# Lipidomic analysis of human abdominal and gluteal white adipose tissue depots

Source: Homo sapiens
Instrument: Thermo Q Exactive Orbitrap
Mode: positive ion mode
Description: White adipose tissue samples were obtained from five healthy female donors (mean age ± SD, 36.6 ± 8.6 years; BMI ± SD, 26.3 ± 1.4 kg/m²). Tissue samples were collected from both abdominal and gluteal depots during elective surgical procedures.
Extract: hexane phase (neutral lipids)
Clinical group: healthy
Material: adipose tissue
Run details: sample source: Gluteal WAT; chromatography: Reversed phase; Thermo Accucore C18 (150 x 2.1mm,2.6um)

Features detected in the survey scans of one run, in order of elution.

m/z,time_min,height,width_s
489.8767,31.50,9.0e4,127
674.7754,31.59,1.2e5,298
835.7667,31.59,7.4e4,37
391.1078,31.64,1.9e5,420
464.9122,31.64,1.1e5,215
255.1594,31.64,8.2e4,77
672.5263,31.64,7.6e4,13
260.9493,31.68,9.1e4,277
863.7892,31.68,8.0e4,32
701.2552,31.68,7.6e4,24
684.8040,31.73,2.0e5,245
672.7782,31.73,1.2e5,314
553.4606,31.73,1.2e5,368
742.7626,31.73,1.1e5,255
541.4514,31.73,8.4e4,29
514.8761,31.73,8.4e4,32
612.5573,31.77,9.0e5,599
682.8070,31.77,3.1e5,247
616.8166,31.77,2.5e5,277
394.3023,31.77,2.4e5,343
670.5625,31.77,8.0e4,48
335.2561,31.77,7.0e4,24
916.7963,31.81,1.3e5,444
522.3857,31.86,9.0e4,181
263.0818,31.86,6.8e4,13
548.8292,31.90,3.0e5,290
252.9976,31.90,2.1e5,520
261.0772,31.90,1.9e5,362
283.2268,31.90,8.9e4,438
457.2748,31.90,7.8e4,24
299.1470,31.90,7.7e4,45
337.2738,31.90,7.3e4,21
1042.8017,31.90,7.3e4,21
441.2983,31.95,7.1e5,463
468.3904,31.95,4.2e5,591
336.1291,31.95,3.6e5,438
888.7657,31.95,2.0e5,255
426.2186,31.95,9.0e4,69
565.8193,31.95,8.2e4,56
436.8592,31.95,7.8e4,40
648.4633,31.95,7.6e4,16
453.3986,31.95,7.3e4,37
668.5467,31.95,7.3e4,13
453.3261,31.99,2.2e5,581
488.9565,31.99,1.2e5,277
270.2144,31.99,7.6e4,24
429.2408,32.03,6.8e5,300
546.8322,32.03,4.4e5,298
685.4366,32.03,2.4e5,417
631.8099,32.03,1.2e5,420
864.8023,32.03,8.8e4,50
876.7327,32.03,8.7e4,82
354.8949,32.08,3.9e5,332
493.3509,32.08,1.6e5,477
293.1733,32.08,9.6e4,327
420.9687,32.08,9.5e4,194
336.2384,32.08,9.5e4,11
326.2329,32.08,8.0e4,56
352.8980,32.12,1.2e6,322
422.8823,32.12,5.3e5,274
886.7674,32.12,1.2e5,186
268.1993,32.12,1.2e5,474
337.2164,32.12,8.6e4,61
325.2002,32.12,7.1e4,16
586.8714,32.12,7.0e4,32
752.7915,32.17,1.7e5,207
281.1738,32.17,1.4e5,509
328.3578,32.17,1.1e5,463
659.2883,32.21,1.7e5,354
450.8964,32.21,1.1e5,223
1022.7446,32.21,7.8e4,58
393.2992,32.26,8.5e5,471
425.2155,32.30,3.5e5,501
309.2052,32.30,2.4e5,509
313.3662,32.30,1.4e5,536
353.2304,32.30,7.2e4,26
614.8195,32.34,3.8e5,279
344.8662,32.34,2.0e5,414
541.4513,32.34,8.6e4,24
557.4458,32.39,7.5e4,40
490.8702,32.43,4.1e5,261
569.4343,32.43,1.9e5,277
818.7817,32.43,1.9e5,197
284.9937,32.43,1.5e5,414
549.4143,32.43,1.5e5,496
267.1578,32.43,9.6e4,250
286.9076,32.43,8.4e4,40
437.8759,32.48,3.7e5,504
505.8638,32.48,2.9e5,506
349.0605,32.48,2.8e5,422
573.8511,32.48,2.7e5,287
369.8883,32.48,2.3e5,512
430.2437,32.48,2.0e5,298
454.2935,32.48,1.2e5,431
641.8386,32.52,2.4e5,255
348.9906,32.52,2.2e5,389
709.8260,32.52,1.8e5,231
385.1547,32.52,1.8e5,293
777.8136,32.52,1.6e5,178
845.8006,32.52,1.2e5,146
